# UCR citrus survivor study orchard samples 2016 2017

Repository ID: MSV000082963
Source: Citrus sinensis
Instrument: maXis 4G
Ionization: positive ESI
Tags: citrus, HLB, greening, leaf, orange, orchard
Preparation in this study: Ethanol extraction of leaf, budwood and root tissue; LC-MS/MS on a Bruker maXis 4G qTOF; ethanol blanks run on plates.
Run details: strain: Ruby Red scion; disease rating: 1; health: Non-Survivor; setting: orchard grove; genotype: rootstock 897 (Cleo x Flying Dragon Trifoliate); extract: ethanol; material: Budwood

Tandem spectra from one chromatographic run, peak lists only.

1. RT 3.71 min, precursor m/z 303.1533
303.1524[100]
294.1469[12]
288.1479[5]
265.1096[3]
256.1003[2]
289.1539[2]
214.0950[2]
113.0568[1]
215.0926[1]
183.0071[1]
166.0774[1]
279.1433[1]
221.1182[1]
247.0954[1]
207.0684[1]
227.1008[1]
250.0650[1]
277.9083[1]
163.0393[1]
270.0889[1]
301.2900[1]
136.0428[1]
255.1005[1]
222.1038[1]
200.0495[1]
230.0741[1]
240.7543[1]
121.0629[1]
285.1382[1]
162.0360[1]
176.0788[1]
204.1041[1]
206.0480[1]
246.1186[1]
273.1364[1]
298.1194[1]

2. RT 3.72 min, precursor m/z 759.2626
207.0667[100]
303.1561[97]
153.0539[75]
371.1105[59]
339.0865[54]
357.1313[48]
401.1208[46]
355.1207[39]
337.1032[29]
175.0403[28]
369.1123[24]
385.1217[24]
741.2585[21]
325.1035[20]
575.2833[20]
167.0681[20]
311.1136[20]
137.0560[19]
147.0445[18]
165.0909[18]
177.0908[18]
529.1856[18]
756.2807[17]
163.0725[16]
221.0956[16]
201.0584[15]
297.1041[15]
295.0984[15]
383.1052[15]
161.0602[15]
249.0714[15]
294.0850[15]
341.1361[14]
356.1225[14]
517.1761[14]
151.0784[13]

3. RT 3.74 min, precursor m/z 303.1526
303.1524[100]
294.1466[10]
288.1464[4]
265.1098[3]
256.1023[2]
137.0605[1]
245.1305[1]
289.1460[1]
215.0944[1]
265.0811[1]
181.0920[1]
279.1459[1]
226.0984[1]
263.0799[1]
257.1109[1]
250.1068[1]
142.8478[1]
242.1187[1]
168.0808[1]
190.9494[1]
198.0909[1]
298.1435[1]
239.0688[1]
212.1025[1]
239.8251[1]
141.1033[1]
301.0991[1]
177.0782[1]
154.0616[1]

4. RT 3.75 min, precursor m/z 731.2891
207.0644[100]
337.1089[32]
175.0356[19]
303.1534[17]
369.1191[14]
167.0688[12]
208.0714[12]
137.0623[11]
327.1613[11]
338.1076[10]
356.1234[10]
295.0966[10]
325.1041[10]
386.1357[9]
620.6564[9]
177.0541[9]
355.1154[9]
412.0255[8]
591.2692[8]
159.0994[8]
367.1134[8]
144.9697[8]
225.0666[8]
589.3321[8]
193.0812[7]
147.0546[7]
164.0495[7]
181.0568[7]
305.0840[7]
349.1870[7]
679.2278[7]
145.0287[7]
173.1354[7]
207.1096[7]
263.1640[7]
366.1111[7]

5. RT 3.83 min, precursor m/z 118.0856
118.0871[100]
99.0455[14]
91.0528[10]

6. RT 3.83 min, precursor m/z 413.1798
413.1752[100]
227.0801[24]
177.0588[18]
249.0867[17]
388.0519[17]
395.0959[14]
233.1167[14]
304.0721[13]
98.9566[13]
209.0549[13]
226.0632[13]
98.9800[12]
382.1510[12]
177.0072[12]
194.0756[12]
140.0445[11]
277.0809[11]
411.0458[11]
133.0635[10]
251.1375[10]
288.0618[10]
318.1905[10]
271.1186[9]
390.8457[9]
281.0204[9]
315.0825[9]
367.1175[9]
159.0964[9]
171.0669[9]
207.0575[9]
243.0540[9]
336.0926[9]
397.1702[9]
137.0549[8]
228.9130[8]
278.8850[8]

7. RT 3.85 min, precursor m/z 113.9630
113.9649[100]
100.0131[19]
107.9602[11]
90.9486[9]

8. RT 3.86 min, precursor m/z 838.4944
838.4938[100]
835.3161[6]
217.1321[4]
810.5081[4]
683.3875[4]
167.0676[4]
177.0511[3]
708.3879[3]
586.3250[3]
359.1714[3]
568.3211[3]
417.1568[3]
444.2646[3]
355.1127[3]
793.4785[3]
389.1532[3]
335.0980[3]
379.1119[3]
153.0566[3]
580.1460[2]
836.0237[2]
181.0462[2]
415.1267[2]
680.3936[2]
369.1103[2]
371.2127[2]
609.1943[2]
726.4203[2]
397.1396[2]
610.9460[2]
457.2244[2]
542.3228[2]
778.4667[2]
357.1388[2]
569.3276[2]
197.0742[2]

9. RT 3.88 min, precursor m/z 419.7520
419.7487[100]
297.6905[32]
346.2163[26]
298.1867[16]
105.0274[15]
363.2092[14]
406.2597[14]
249.1140[12]
225.0450[11]
346.7166[11]
371.7436[10]
270.1880[10]
253.1674[9]
135.0449[9]
269.1837[9]
371.2165[9]
405.7477[9]
410.7307[9]
180.0536[8]
217.1335[8]
287.0933[8]
397.1519[8]
303.7006[8]
220.1363[8]
121.0885[8]
337.0980[8]
311.0725[7]
380.0572[7]
120.0822[7]
205.0679[7]
362.7349[7]
332.7189[7]
418.1652[7]
126.0548[6]
177.0989[6]
287.0677[6]

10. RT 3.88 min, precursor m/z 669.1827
337.1089[100]
355.1161[81]
305.0803[39]
137.0590[28]
201.0525[18]
277.0827[17]
338.1098[16]
325.1089[16]
290.0539[14]
356.1183[12]
262.0602[12]
307.0915[11]
213.0575[10]
319.0919[9]
293.0774[7]
306.0879[7]
234.0705[7]
273.0521[6]
189.0648[6]
207.0687[6]
389.1273[6]
249.0896[6]
622.0323[6]
291.0612[6]
307.0579[6]
265.0876[5]
322.0852[5]
294.0882[5]
326.1152[5]
346.1852[5]
361.0822[5]
205.0639[5]
264.0839[4]
295.0959[4]
278.0868[4]
214.0515[4]

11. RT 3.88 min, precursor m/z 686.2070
355.1190[100]
337.1086[69]
201.0553[31]
288.0945[31]
305.0822[26]
338.1141[21]
287.0924[19]
137.0595[18]
356.1150[16]
325.1130[15]
353.1564[13]
277.0867[12]
306.0852[12]
177.0532[10]
337.0529[10]
289.0956[10]
290.0597[9]
353.0901[8]
153.0214[7]
135.0769[6]
165.0941[6]
105.0182[6]
151.0397[6]
162.0677[5]
312.0623[5]
293.0799[5]
354.1621[5]
157.0509[5]
387.1624[5]
460.8240[5]
676.2606[4]
548.1968[4]
531.2701[4]
611.1667[4]
279.0917[4]
283.1007[4]

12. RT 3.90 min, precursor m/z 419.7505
419.7490[100]
405.7543[38]
346.2157[33]
297.6850[24]
410.7401[19]
211.1465[18]
191.0723[18]
346.7169[18]
183.1488[17]
363.2223[15]
283.6989[15]
273.2155[14]
406.2458[14]
269.1204[12]
371.2192[12]
357.2462[11]
314.6801[11]
315.1810[11]
86.0953[10]
205.0780[10]
167.1152[10]
235.1724[10]
327.2222[10]
209.0857[9]
344.1773[9]
355.1334[8]
250.0947[8]
323.1931[8]
417.1491[8]
124.0874[8]
241.1456[8]
237.0128[8]
145.0627[7]
203.0682[7]
206.0464[7]
242.1250[7]

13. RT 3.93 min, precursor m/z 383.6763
383.6777[100]
374.6654[13]
368.6567[8]
369.6804[6]
376.6761[5]
154.0345[5]
221.2606[5]
361.1764[5]
254.0972[4]
214.0876[4]
295.0937[4]
293.0399[4]
350.0925[4]
360.6644[4]
212.9119[3]
133.0980[3]
280.0332[3]
364.0721[3]
194.0302[3]
260.0480[3]
287.1439[3]
327.0776[3]
347.6675[3]
354.1539[3]
307.0653[3]
312.1474[3]
325.1004[3]
109.0633[3]
167.0709[3]
287.0022[3]
117.0357[3]
238.0812[3]
307.1522[3]
177.0258[2]
287.1050[2]

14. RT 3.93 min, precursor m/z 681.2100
325.1065[100]
337.1068[53]
355.1176[52]
487.1664[18]
293.0860[18]
307.1022[17]
326.1117[17]
305.0839[15]
153.0189[11]
488.1624[10]
290.0548[10]
356.1281[10]
137.0585[9]
338.1172[9]
201.0575[9]
277.0888[9]
517.1674[9]
233.0613[8]
287.0815[8]
375.1005[8]
262.0580[7]
213.0476[7]
234.0626[7]
205.0652[7]
384.1862[6]
158.0378[6]
273.3065[6]
237.0909[6]
462.1425[5]
266.0924[5]
306.0805[5]
206.0788[5]
481.0992[5]
198.0873[5]
147.0502[5]
273.0590[5]

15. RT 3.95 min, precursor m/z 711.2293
355.1147[100]
337.1079[83]
325.1078[52]
137.0592[27]
338.1100[24]
517.1697[23]
356.1299[18]
356.1127[17]
305.0825[15]
499.1570[14]
405.1116[12]
309.1100[12]
307.0947[11]
326.1088[10]
201.0536[10]
487.1529[9]
262.0680[9]
375.0750[9]
469.1542[9]
325.0595[8]
322.0853[8]
295.0933[7]
293.0829[7]
390.0824[7]
290.0548[7]
306.0861[7]
355.0032[6]
249.0951[6]
500.1413[6]
207.0655[6]
265.0818[6]
338.0727[6]
357.1240[6]
518.1754[6]
105.0342[6]
369.1100[6]

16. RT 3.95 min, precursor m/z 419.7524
419.7473[100]
167.0681[30]
298.1848[26]
314.6830[22]
363.2063[20]
385.2364[17]
322.6550[16]
140.1218[15]
153.0556[15]
362.2249[15]
362.0230[15]
387.0767[15]
234.0665[14]
371.2263[14]
105.0307[14]
345.1490[14]
175.0394[13]
239.0459[13]
273.1168[13]
312.0505[13]
297.6888[13]
93.0689[12]
295.0605[12]
299.0842[12]
383.2689[12]
196.0549[11]
347.4052[11]
348.7238[11]
405.7513[11]
413.0822[11]
86.0990[11]
201.0549[11]
273.0648[11]
171.1135[10]
261.0613[10]
412.3078[10]

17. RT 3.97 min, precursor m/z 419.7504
419.7511[100]
120.0811[42]
181.0505[25]
241.1462[24]
405.7563[21]
226.0894[16]
173.0575[15]
206.0919[15]
184.1214[15]
259.0711[15]
288.0959[14]
346.2153[14]
363.2162[14]
105.0385[13]
226.8935[13]
237.1805[13]
303.6955[13]
283.6890[13]
297.7018[13]
358.8124[13]
219.0180[12]
318.2021[12]
346.7095[12]
371.6762[12]
418.2015[11]
323.1283[11]
349.7135[11]
200.8633[11]
418.1494[11]
129.0145[10]
159.0449[10]
217.1225[10]
334.0785[10]
201.0898[9]
219.0961[9]
371.2203[9]

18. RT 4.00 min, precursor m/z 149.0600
149.0601[100]
105.0201[16]
97.0064[11]
120.0254[10]
111.0530[8]
132.0025[7]
132.9534[6]
91.0541[6]
144.9794[5]

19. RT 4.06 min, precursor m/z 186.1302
163.1146[100]
181.1265[60]
186.1273[57]
145.1044[22]
149.0098[16]
179.9921[12]
163.9830[12]
75.9454[11]
107.0468[10]
155.0793[9]
114.9678[9]
136.9513[8]
181.9471[8]
163.9526[7]
125.0905[6]
166.9581[6]
146.1057[5]
90.0400[5]

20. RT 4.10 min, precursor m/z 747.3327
385.1630[100]
386.1640[16]
215.0287[12]
167.0687[10]
339.1218[8]
193.1166[7]
175.0781[6]
207.0643[6]
163.0769[6]
265.0840[5]
194.1281[5]
325.1067[5]
149.0922[5]
226.0863[4]
501.1951[4]
265.0398[4]
309.1068[4]
369.1023[4]
399.1515[4]
643.2282[4]
153.0533[4]
387.1397[4]
661.2387[4]
203.0810[4]
359.1328[4]
307.0699[4]
248.0985[3]
308.0944[3]
486.0867[3]
147.0658[3]
182.0562[3]
327.1199[3]
641.1959[3]
744.7286[3]
307.0938[3]
389.1596[3]

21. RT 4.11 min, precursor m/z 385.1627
385.1609[100]
215.0305[32]
137.0616[17]
191.0709[9]
193.1189[8]
131.0499[7]
214.0203[7]
86.0962[6]
117.0119[6]
232.0344[6]
341.0829[6]
367.1245[6]
383.0753[6]
151.0367[5]
281.0818[5]
259.0954[5]
328.1064[5]
205.0509[5]
332.9776[5]
177.0529[4]
179.0677[4]
295.0899[4]
294.8567[4]
300.0952[4]
335.0839[4]
341.3452[4]
126.0668[4]
179.9688[4]
189.0429[4]
261.0845[4]
307.9824[4]
194.1232[4]
279.0611[4]
280.0700[4]
314.9038[4]
251.0727[3]

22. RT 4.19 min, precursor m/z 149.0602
149.0586[100]
132.0030[14]
121.1005[11]
78.9978[10]
120.0259[10]
131.9319[10]
128.0181[9]

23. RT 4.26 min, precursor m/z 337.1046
337.1065[100]
326.1362[21]
317.1359[7]
184.0596[6]
282.0860[6]
209.1161[5]
317.0245[5]
263.1137[5]
127.0354[4]
129.0728[4]
224.0892[4]
157.1626[4]
145.0507[4]
202.0709[4]
292.2277[4]
188.0602[3]
206.0210[3]
238.0941[3]
319.2825[3]
334.8406[3]
144.0940[3]
177.0037[3]
283.0944[3]
313.2088[3]
214.8757[3]
258.2253[3]
270.0815[3]
224.9831[2]
263.0727[2]
324.0150[2]
170.9568[2]

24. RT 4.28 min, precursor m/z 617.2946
617.2986[100]
297.1588[10]
589.3062[10]
400.1086[10]
207.0649[9]
454.2342[7]
399.1065[7]
430.2083[7]
417.0811[6]
455.9880[5]
245.9435[5]
555.1182[5]
329.9571[5]
342.6671[5]
337.0966[5]
211.0944[4]
229.9316[4]
343.0511[4]
615.3247[4]
315.0773[4]
176.0436[4]
297.3279[4]
321.0735[4]
103.0716[4]
210.9250[4]
309.9518[4]
393.9651[4]
477.9977[4]
494.0411[4]
515.1740[4]
544.2853[4]
614.2999[4]
615.3643[4]
227.0445[4]
247.9299[4]
284.0282[4]

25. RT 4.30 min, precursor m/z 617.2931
617.2994[100]
109.0302[18]
291.9398[15]
455.9818[14]
166.1348[13]
393.9684[12]
331.9464[11]
269.9440[10]
273.1519[10]
315.0868[10]
518.1726[10]
185.9538[10]
207.0694[10]
351.9640[10]
356.1210[10]
494.0203[10]
181.0581[9]
591.1744[9]
85.0621[9]
614.9897[9]
195.0643[8]
319.0493[8]
371.1418[8]
309.9519[8]
78.9827[8]
183.0829[8]
333.9135[8]
363.1177[8]
476.2192[8]
145.0281[8]
191.1439[8]
237.0474[8]
604.5236[8]
174.0650[7]
175.0325[7]
275.9367[7]

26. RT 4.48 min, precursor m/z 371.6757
371.6794[100]
343.0826[16]
328.1505[13]
349.6620[12]
350.1637[10]
326.6534[10]
119.9725[9]
249.0919[9]
205.0836[7]
369.1996[7]
241.0921[7]
268.0937[7]
186.0551[6]
354.9526[6]
346.9156[6]
338.1126[6]
264.1298[6]
350.8082[6]
319.1560[6]
342.9273[6]
188.1006[5]
207.1049[5]
262.1313[5]
265.1337[5]
167.0723[5]
205.0494[5]
353.6746[5]
207.0601[5]
279.1217[5]
344.9160[5]
153.1268[5]
316.0884[5]
336.6583[5]
342.1639[5]
358.0776[5]
177.0484[4]

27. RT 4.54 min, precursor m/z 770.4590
753.4304[100]
395.1083[59]
754.4321[52]
226.1181[40]
747.4164[31]
396.2176[22]
509.3087[19]
640.3407[18]
755.4346[14]
339.1994[12]
396.1149[11]
217.1357[7]
634.3365[7]
758.3733[7]
245.1266[7]
470.2416[7]
397.2045[6]
725.4339[6]
641.3466[6]
577.3140[5]
748.4214[5]
481.3108[5]
382.1973[5]
510.3181[5]
583.3213[5]
227.1239[4]
365.0605[4]
396.6925[4]
198.1226[4]
503.2686[4]
283.1381[4]
340.2026[4]
503.2945[3]
753.3115[3]
767.2275[3]
342.1827[3]

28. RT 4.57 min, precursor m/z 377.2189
86.0953[100]
115.0877[25]
217.1320[24]
226.1147[21]
320.6749[19]
84.0433[13]
120.0816[13]
211.1462[12]
296.1614[12]
322.7000[11]
321.7059[10]
321.6819[10]
375.1336[9]
298.6717[8]
143.1144[8]
172.1062[8]
303.6772[8]
83.0578[7]
333.1958[7]
363.2230[7]
201.0757[7]
312.1396[6]
209.1319[6]
137.0685[6]
314.1921[6]
130.0509[6]
133.0981[6]
292.1746[6]
367.2359[6]
331.2250[6]
87.0969[5]
129.0659[5]
317.0652[5]
328.0910[5]
166.1234[5]
268.1396[5]

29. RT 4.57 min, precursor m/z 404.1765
404.1768[100]
323.0745[10]
305.1270[10]
390.1977[10]
192.0780[8]
173.0291[8]
293.1334[7]
294.0805[7]
395.1805[7]
336.1310[7]
105.0699[7]
263.0933[7]
318.1619[6]
374.6554[6]
398.9096[6]
222.0220[6]
207.1449[6]
328.9152[6]
185.9767[6]
279.0520[6]
310.1466[6]
314.1880[6]
368.0704[6]
197.1364[5]
217.9896[5]
306.9400[5]
295.0935[5]
202.0548[5]
217.1230[5]
263.0558[5]
313.1049[5]

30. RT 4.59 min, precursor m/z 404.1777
404.1772[100]
263.0738[24]
264.1616[18]
177.0521[17]
319.9773[16]
185.0603[15]
323.9289[14]
278.1233[13]
278.9777[13]
373.1312[13]
389.0906[13]
334.1399[12]
356.2339[12]
269.1178[12]
386.1137[12]
387.1736[11]
189.0387[10]
197.0234[10]
235.0790[10]
299.0501[10]
304.0955[10]
368.1546[10]
242.9172[9]
269.0744[9]
244.0408[9]
305.0508[9]
372.1159[9]
390.1806[9]
247.9955[8]
400.2548[8]
127.0024[8]
337.2026[8]
381.6559[8]
352.8853[7]
372.6684[7]
386.6625[7]
